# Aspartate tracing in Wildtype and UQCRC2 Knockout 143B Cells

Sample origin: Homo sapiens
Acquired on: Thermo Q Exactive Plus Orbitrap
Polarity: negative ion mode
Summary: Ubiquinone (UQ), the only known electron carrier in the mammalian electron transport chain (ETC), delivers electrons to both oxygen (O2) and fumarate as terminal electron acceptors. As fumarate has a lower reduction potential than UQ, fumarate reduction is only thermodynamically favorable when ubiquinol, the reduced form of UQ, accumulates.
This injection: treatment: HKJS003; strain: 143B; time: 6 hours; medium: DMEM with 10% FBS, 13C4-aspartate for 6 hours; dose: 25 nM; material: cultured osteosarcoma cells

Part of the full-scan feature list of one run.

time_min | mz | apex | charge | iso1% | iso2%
9.78 | 436.827 | 2.2e5 | 1 | 5 | -
9.78 | 80.962 | 1.4e5 | - | - | -
9.78 | 356.999 | 1.2e5 | 1 | 6 | -
9.78 | 554.778 | 1.0e5 | 1 | 18 | -
9.78 | 298.858 | 8.1e4 | - | - | -
9.78 | 132.945 | 7.3e4 | - | - | -
9.78 | 478.921 | 5.3e4 | - | - | -
9.78 | 428.855 | 4.4e4 | - | - | -
9.78 | 388.890 | 3.5e4 | - | - | -
9.78 | 234.985 | 3.4e4 | - | - | -
9.78 | 186.084 | 3.0e4 | - | - | -
9.78 | 233.190 | 2.9e4 | - | - | -
9.78 | 296.894 | 2.9e4 | - | - | -
9.78 | 156.138 | 2.7e4 | - | - | -
9.78 | 526.832 | 2.7e4 | - | - | -
9.78 | 510.860 | 5.1e4 | - | - | -
9.78 | 380.944 | 4.4e4 | - | - | -
9.78 | 486.796 | 2.7e4 | - | - | -
9.80 | 488.877 | 2.3e5 | - | - | -
9.80 | 178.939 | 1.6e5 | - | - | -
9.80 | 586.854 | 9.5e4 | - | - | -
9.80 | 276.979 | 7.8e4 | - | - | -
9.80 | 732.722 | 6.7e4 | - | - | -
9.80 | 232.989 | 6.2e4 | - | - | -
9.80 | 684.830 | 4.1e4 | - | - | -
9.80 | 134.027 | 3.8e4 | - | - | -
9.80 | 127.050 | 3.0e4 | - | - | -
9.80 | 184.097 | 3.0e4 | - | - | -
9.80 | 105.033 | 2.6e4 | - | - | -
9.80 | 348.842 | 2.6e4 | - | - | -
9.80 | 72.008 | 2.6e4 | - | - | -
9.80 | 608.837 | 2.6e4 | - | - | -
9.80 | 212.069 | 2.4e4 | - | - | -
9.81 | 652.755 | 1.3e5 | - | - | -
9.81 | 261.028 | 4.5e4 | - | - | -
9.81 | 632.769 | 4.1e4 | 1 | 38 | 22
9.81 | 550.778 | 2.4e4 | - | - | -
9.81 | 552.957 | 2.4e4 | - | - | -
9.83 | 196.950 | 2.2e5 | - | - | -
9.83 | 136.023 | 1.9e5 | - | - | -
9.83 | 80.964 | 1.2e5 | - | - | -
9.83 | 634.744 | 1.0e5 | 1 | 17 | -
9.83 | 319.036 | 6.9e4 | - | - | -
9.83 | 414.868 | 4.9e4 | - | - | -
9.83 | 447.817 | 4.7e4 | - | - | -
9.83 | 294.927 | 4.3e4 | - | - | -
9.83 | 426.818 | 3.9e4 | - | - | -
9.83 | 140.070 | 3.4e4 | - | - | -
9.83 | 255.250 | 2.6e4 | - | - | -
9.83 | 472.933 | 6.5e4 | 1 | 13 | -
9.83 | 398.885 | 3.7e4 | - | - | -
9.83 | 376.951 | 3.5e4 | - | - | -
9.85 | 150.979 | 9.0e4 | - | - | -
9.85 | 97.000 | 5.7e4 | - | - | -
9.85 | 137.034 | 5.4e4 | - | - | -
9.85 | 158.081 | 4.3e4 | - | - | -
9.85 | 78.935 | 4.1e4 | - | - | -
9.85 | 570.910 | 3.8e4 | - | - | -
9.85 | 144.065 | 3.3e4 | - | - | -
9.88 | 132.055 | 1.8e5 | - | - | -
9.88 | 96.972 | 1.5e5 | - | - | -
9.88 | 159.101 | 1.5e5 | - | - | -
9.88 | 83.024 | 9.4e4 | - | - | -
9.88 | 374.956 | 8.1e4 | - | - | -
9.88 | 120.055 | 7.4e4 | - | - | -
9.88 | 148.050 | 6.6e4 | - | - | -
9.88 | 134.035 | 5.5e4 | - | - | -
9.88 | 122.035 | 5.5e4 | - | - | -
9.88 | 118.040 | 5.4e4 | - | - | -
9.88 | 163.061 | 5.4e4 | - | - | -
9.88 | 96.937 | 5.0e4 | - | - | -
9.88 | 136.050 | 4.9e4 | - | - | -
9.88 | 95.024 | 4.8e4 | - | - | -
9.88 | 90.026 | 4.4e4 | - | - | -
9.88 | 123.055 | 4.3e4 | - | - | -
9.88 | 278.975 | 3.8e4 | - | - | -
9.88 | 124.050 | 3.7e4 | - | - | -
9.88 | 156.102 | 3.2e4 | - | - | -
9.88 | 572.905 | 3.0e4 | - | - | -
9.88 | 474.928 | 2.9e4 | - | - | -
9.88 | 172.097 | 2.7e4 | - | - | -
9.88 | 122.043 | 2.6e4 | - | - | -
9.88 | 157.058 | 2.5e4 | - | - | -
9.90 | 71.012 | 2.4e5 | - | - | -
9.90 | 266.967 | 2.2e5 | - | - | -
9.90 | 109.039 | 1.9e5 | - | - | -
9.90 | 338.988 | 9.9e4 | - | - | -
9.90 | 91.029 | 6.3e4 | - | - | -
9.90 | 92.024 | 5.9e4 | - | - | -
9.90 | 169.993 | 5.9e4 | - | - | -
9.90 | 137.033 | 3.9e4 | - | - | -
9.90 | 81.044 | 3.6e4 | - | - | -
9.90 | 192.102 | 3.6e4 | - | - | -
9.90 | 532.841 | 3.5e4 | - | - | -
9.90 | 151.075 | 3.3e4 | - | - | -
9.90 | 254.936 | 3.3e4 | - | - | -
9.90 | 612.800 | 3.0e4 | - | - | -
9.93 | 96.959 | 1.1e5 | - | - | -
9.93 | 232.901 | 5.7e4 | - | - | -
9.93 | 108.020 | 3.8e4 | - | - | -
9.93 | 137.096 | 3.0e4 | - | - | -
9.95 | 78.955 | 6.6e4 | - | - | -
9.95 | 118.012 | 5.8e4 | - | - | -
9.95 | 279.034 | 5.7e4 | - | - | -
9.95 | 141.018 | 5.2e4 | - | - | -
9.95 | 274.141 | 4.6e4 | - | - | -
9.95 | 141.054 | 4.1e4 | - | - | -
9.95 | 331.947 | 3.3e4 | - | - | -
9.95 | 290.981 | 3.1e4 | - | - | -
9.95 | 481.166 | 2.8e4 | - | - | -
9.95 | 278.038 | 2.8e4 | - | - | -
9.95 | 234.157 | 2.6e4 | - | - | -
9.95 | 274.025 | 4.9e4 | - | - | -
9.95 | 495.182 | 3.4e4 | - | - | -
9.97 | 275.021 | 2.1e5 | 1 | 9 | 4
9.97 | 72.992 | 1.2e5 | - | - | -
9.97 | 238.976 | 1.1e5 | - | - | -
9.97 | 125.899 | 8.5e4 | - | - | -
9.97 | 78.955 | 6.8e4 | - | - | -
9.97 | 123.080 | 3.8e4 | - | - | -
9.97 | 237.980 | 3.2e4 | - | - | -
9.97 | 632.780 | 3.1e4 | - | - | -
9.97 | 74.998 | 2.9e4 | - | - | -
9.97 | 627.910 | 2.5e4 | - | - | -
9.97 | 149.059 | 2.4e4 | - | - | -
10.00 | 74.022 | 6.9e4 | - | - | -
10.00 | 603.965 | 5.7e4 | - | - | -
10.00 | 164.985 | 5.5e4 | - | - | -
10.00 | 139.030 | 5.2e4 | - | - | -
10.00 | 136.039 | 3.0e4 | - | - | -
10.00 | 308.098 | 2.9e4 | - | - | -
10.00 | 179.070 | 2.6e4 | - | - | -
10.00 | 386.968 | 2.6e4 | - | - | -
10.02 | 74.023 | 1.6e5 | - | - | -
10.02 | 133.018 | 1.5e5 | - | - | -
10.02 | 189.003 | 1.2e5 | - | - | -
10.02 | 723.910 | 9.8e4 | - | - | -
10.02 | 528.958 | 7.7e4 | - | - | -
10.02 | 96.965 | 7.4e4 | - | - | -
10.02 | 127.013 | 4.5e4 | - | - | -
10.02 | 92.033 | 4.2e4 | - | - | -
10.02 | 181.059 | 4.0e4 | - | - | -
10.02 | 88.002 | 3.8e4 | - | - | -
10.02 | 152.070 | 3.6e4 | - | - | -
10.02 | 151.075 | 3.1e4 | - | - | -
10.02 | 236.096 | 3.0e4 | - | - | -
10.02 | 98.965 | 2.6e4 | - | - | -
10.03 | 645.920 | 2.6e4 | - | - | -
10.05 | 289.032 | 2.2e5 | 1 | 8 | -
10.05 | 265.147 | 1.8e5 | - | - | -
10.05 | 167.056 | 3.3e4 | - | - | -
10.05 | 93.000 | 3.2e4 | - | - | -
10.05 | 159.028 | 2.6e4 | - | - | -
10.05 | 625.934 | 8.1e4 | - | - | -
10.05 | 387.009 | 3.6e4 | - | - | -
10.05 | 424.164 | 2.8e4 | - | - | -
10.07 | 87.044 | 1.9e5 | - | - | -
10.07 | 507.992 | 1.4e5 | - | - | -
10.07 | 321.063 | 8.7e4 | 1 | 13 | -
10.07 | 263.475 | 8.4e4 | 2 | 23 | -
10.07 | 625.946 | 8.3e4 | - | - | -
10.07 | 312.171 | 6.5e4 | - | - | -
10.07 | 134.046 | 6.2e4 | - | - | -
10.07 | 237.902 | 5.0e4 | 1 | 27 | -
10.07 | 127.050 | 3.4e4 | - | - | -
10.07 | 165.054 | 3.4e4 | - | - | -
10.07 | 176.889 | 3.3e4 | - | - | -
10.08 | 298.156 | 3.6e4 | - | - | -
10.09 | 180.058 | 1.6e5 | - | - | -
10.09 | 277.033 | 1.4e5 | - | - | -
10.09 | 314.880 | 1.4e5 | - | - | -
10.09 | 125.899 | 9.4e4 | - | - | -
10.09 | 203.066 | 8.7e4 | - | - | -
10.09 | 299.014 | 8.6e4 | - | - | -
10.09 | 501.877 | 5.5e4 | - | - | -
10.09 | 529.955 | 4.9e4 | - | - | -
10.09 | 545.967 | 3.4e4 | - | - | -
10.09 | 126.091 | 3.1e4 | - | - | -
10.09 | 132.963 | 2.8e4 | - | - | -
10.09 | 156.138 | 2.8e4 | - | - | -
10.09 | 278.981 | 2.7e4 | - | - | -
10.09 | 427.025 | 2.7e4 | - | - | -
10.09 | 312.463 | 2.3e4 | - | - | -
10.10 | 409.145 | 9.8e4 | 1 | 24 | -
10.10 | 395.129 | 4.2e4 | - | - | -
10.10 | 626.933 | 2.8e4 | - | - | -
10.12 | 170.996 | 2.2e5 | - | - | -
10.12 | 339.199 | 1.9e5 | 1 | 21 | -
10.12 | 297.152 | 1.8e5 | - | - | -
10.12 | 423.161 | 1.3e5 | - | - | -
10.12 | 139.006 | 1.2e5 | - | - | -
10.12 | 197.894 | 1.1e5 | - | - | -
10.12 | 394.846 | 6.7e4 | - | - | -
10.12 | 401.937 | 6.6e4 | - | - | -
10.12 | 437.176 | 5.9e4 | - | - | -
10.12 | 114.935 | 5.2e4 | - | - | -
10.12 | 369.010 | 5.1e4 | - | - | -
10.12 | 570.061 | 5.1e4 | - | - | -
10.12 | 214.070 | 5.0e4 | - | - | -
10.12 | 379.955 | 3.7e4 | - | - | -
